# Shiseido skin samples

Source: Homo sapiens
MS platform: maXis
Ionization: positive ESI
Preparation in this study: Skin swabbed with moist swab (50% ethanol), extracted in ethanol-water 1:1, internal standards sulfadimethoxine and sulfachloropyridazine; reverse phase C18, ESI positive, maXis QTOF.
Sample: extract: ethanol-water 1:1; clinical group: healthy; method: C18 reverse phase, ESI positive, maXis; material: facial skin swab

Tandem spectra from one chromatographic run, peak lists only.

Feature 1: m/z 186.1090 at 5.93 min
BEGIN PEAKS
186.112 [1.00]
177.096 [0.39]
160.070 [0.05]
158.081 [0.26]
137.056 [0.35]
95.092 [0.15]
END PEAKS

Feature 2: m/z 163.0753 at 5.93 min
BEGIN PEAKS
163.074 [1.00]
122.072 [0.08]
END PEAKS

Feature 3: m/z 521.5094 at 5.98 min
BEGIN PEAKS
519.978 [0.28]
519.823 [0.14]
507.998 [0.23]
507.602 [0.15]
507.495 [1.00]
499.355 [0.16]
499.004 [0.32]
498.487 [0.17]
480.480 [0.18]
472.345 [0.16]
429.181 [0.18]
425.982 [0.23]
419.033 [0.15]
411.254 [0.15]
405.272 [0.14]
401.207 [0.13]
395.484 [0.15]
337.110 [0.16]
328.916 [0.14]
319.126 [0.18]
281.116 [0.13]
268.144 [0.15]
261.165 [0.19]
237.160 [0.16]
171.011 [0.14]
150.970 [0.14]
145.092 [0.16]
119.084 [0.19]
END PEAKS

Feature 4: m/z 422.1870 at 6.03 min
BEGIN PEAKS
422.190 [0.21]
417.191 [0.09]
405.757 [0.14]
402.173 [0.10]
400.193 [0.10]
399.170 [1.00]
382.173 [0.13]
381.165 [0.52]
363.214 [0.15]
363.145 [0.13]
345.238 [0.11]
338.222 [0.14]
337.226 [0.11]
322.309 [0.57]
319.216 [0.29]
318.171 [0.11]
317.172 [0.26]
305.214 [0.12]
302.211 [0.11]
301.206 [0.48]
279.185 [0.21]
265.253 [0.10]
261.172 [0.11]
201.038 [0.14]
195.094 [0.14]
163.077 [0.16]
159.120 [0.10]
147.120 [0.14]
END PEAKS

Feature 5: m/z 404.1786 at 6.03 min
BEGIN PEAKS
402.344 [0.29]
402.307 [0.25]
402.182 [0.54]
400.195 [0.31]
399.167 [0.96]
390.165 [0.30]
387.890 [0.24]
385.156 [0.47]
381.168 [0.84]
357.175 [0.25]
347.166 [0.33]
344.873 [0.38]
301.198 [1.00]
284.264 [0.58]
283.257 [0.33]
283.191 [0.33]
279.154 [0.35]
269.207 [0.27]
261.174 [0.89]
259.215 [0.26]
244.157 [0.28]
243.160 [0.43]
241.151 [0.43]
227.234 [0.31]
225.146 [0.25]
218.993 [0.28]
194.962 [0.25]
163.074 [0.24]
END PEAKS

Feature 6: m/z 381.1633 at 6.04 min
BEGIN PEAKS
381.160 [1.00]
379.240 [0.14]
379.211 [0.07]
369.381 [0.08]
364.881 [0.06]
355.214 [0.09]
351.173 [0.08]
344.876 [0.16]
337.223 [0.20]
319.213 [0.29]
301.205 [0.62]
285.098 [0.09]
279.173 [0.14]
267.063 [0.10]
261.168 [0.15]
261.140 [0.10]
259.158 [0.15]
255.166 [0.08]
249.141 [0.08]
243.170 [0.28]
241.149 [0.26]
234.112 [0.08]
233.127 [0.06]
225.152 [0.22]
210.890 [0.08]
190.955 [0.14]
112.997 [0.07]
103.065 [0.12]
END PEAKS

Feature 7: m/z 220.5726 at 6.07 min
BEGIN PEAKS
218.070 [0.18]
218.038 [0.07]
215.260 [0.02]
215.023 [0.70]
209.208 [0.07]
209.163 [0.01]
209.064 [0.26]
197.010 [0.17]
185.095 [0.04]
179.002 [0.12]
163.074 [0.10]
161.185 [0.03]
161.092 [0.05]
160.991 [0.11]
113.129 [0.09]
106.039 [0.06]
105.035 [1.00]
END PEAKS

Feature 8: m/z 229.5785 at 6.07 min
BEGIN PEAKS
217.026 [0.18]
215.024 [0.35]
209.946 [0.12]
209.061 [0.39]
201.090 [0.32]
198.019 [0.31]
197.007 [0.26]
195.151 [0.22]
194.103 [0.21]
163.061 [0.23]
115.999 [0.22]
105.035 [1.00]
97.997 [0.08]
97.107 [0.42]
END PEAKS

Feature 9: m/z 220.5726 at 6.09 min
BEGIN PEAKS
215.020 [0.57]
213.987 [0.16]
212.052 [0.10]
210.067 [0.06]
209.070 [0.23]
203.155 [0.10]
199.975 [0.20]
198.023 [0.17]
197.009 [0.17]
194.165 [0.11]
179.004 [0.21]
163.823 [0.05]
163.144 [0.02]
106.038 [0.27]
105.050 [0.26]
105.033 [1.00]
END PEAKS

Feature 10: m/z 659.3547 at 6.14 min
BEGIN PEAKS
657.720 [0.04]
657.430 [0.04]
657.373 [0.07]
645.682 [0.05]
634.556 [0.05]
628.570 [0.04]
615.334 [0.04]
582.131 [0.04]
478.893 [0.04]
425.203 [0.04]
367.227 [0.05]
367.148 [0.04]
366.136 [0.24]
365.210 [0.06]
365.136 [1.00]
363.842 [0.05]
308.221 [0.04]
307.196 [0.05]
305.168 [0.04]
301.196 [0.04]
271.027 [0.04]
243.124 [0.04]
207.063 [0.04]
191.102 [0.04]
149.096 [0.04]
125.096 [0.04]
100.041 [0.03]
85.100 [0.05]
END PEAKS

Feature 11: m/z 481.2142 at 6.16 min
BEGIN PEAKS
481.213 [1.00]
479.310 [0.05]
420.273 [0.05]
419.269 [0.16]
410.098 [0.03]
402.260 [0.03]
401.255 [0.14]
385.292 [0.03]
375.236 [0.11]
368.868 [0.02]
361.163 [0.02]
357.225 [0.05]
331.215 [0.07]
305.203 [0.02]
287.189 [0.08]
281.169 [0.03]
261.173 [0.04]
259.153 [0.04]
246.871 [0.03]
244.171 [0.04]
243.162 [0.05]
242.151 [0.02]
241.149 [0.02]
233.071 [0.05]
225.151 [0.07]
210.890 [0.02]
142.937 [0.03]
131.051 [0.02]
END PEAKS

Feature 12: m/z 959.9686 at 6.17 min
BEGIN PEAKS
959.957 [1.00]
957.522 [0.24]
935.602 [0.26]
932.634 [0.23]
928.540 [0.26]
872.160 [0.20]
870.579 [0.21]
869.968 [0.29]
866.897 [0.21]
856.660 [0.21]
844.408 [0.19]
819.492 [0.23]
790.969 [0.19]
777.471 [0.20]
679.609 [0.19]
666.403 [0.19]
649.658 [0.18]
620.964 [0.18]
615.365 [0.27]
549.582 [0.19]
503.063 [0.19]
488.234 [0.22]
487.232 [0.24]
481.208 [0.24]
401.273 [0.35]
296.859 [0.30]
277.188 [0.27]
177.162 [0.24]
END PEAKS
